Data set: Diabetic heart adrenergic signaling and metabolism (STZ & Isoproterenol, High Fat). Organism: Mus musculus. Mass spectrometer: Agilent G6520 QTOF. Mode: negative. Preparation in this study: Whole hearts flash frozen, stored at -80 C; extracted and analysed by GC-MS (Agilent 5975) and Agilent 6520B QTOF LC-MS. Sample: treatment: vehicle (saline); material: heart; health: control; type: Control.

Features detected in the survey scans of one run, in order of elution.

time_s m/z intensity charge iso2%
656 316.104 4.1e3 - -
656 176.972 1.7e3 1 -
656 373.112 9.4e2 - -
657 226.076 4.3e3 - -
657 244.086 4.1e3 - -
657 201.045 3.3e3 - -
657 256.062 2.0e3 - -
657 558.339 1.6e3 1 -
657 400.036 1.5e3 1 -
657 243.091 1.0e3 - -
657 315.107 9.4e2 - -
658 240.074 3.7e3 - -
658 549.150 3.6e3 1 -
658 437.179 2.6e3 - -
658 548.154 1.9e3 - -
658 298.028 1.9e3 - -
658 300.091 1.7e3 - -
658 304.050 1.6e3 - -
658 225.078 1.1e3 - -
658 103.032 1.1e3 - -
658 632.230 9.7e2 - -
658 200.050 9.5e2 - -
658 300.024 8.7e2 - -
658 335.999 8.0e2 - -
659 444.184 2.1e3 - -
659 451.159 1.4e3 - -
659 784.459 1.2e3 - -
659 297.060 9.0e2 - -
659 172.068 9.0e2 - -
661 239.101 3.4e3 - -
661 844.501 1.2e3 - -
661 819.552 1.2e3 - -
662 248.878 8.3e2 - -
663 829.471 8.6e2 - -
664 136.880 7.9e2 - -
665 413.065 7.9e2 - -
666 765.493 1.1e3 - -
666 848.459 9.8e2 - -
667 820.437 2.1e3 - -
668 207.963 1.9e3 - -
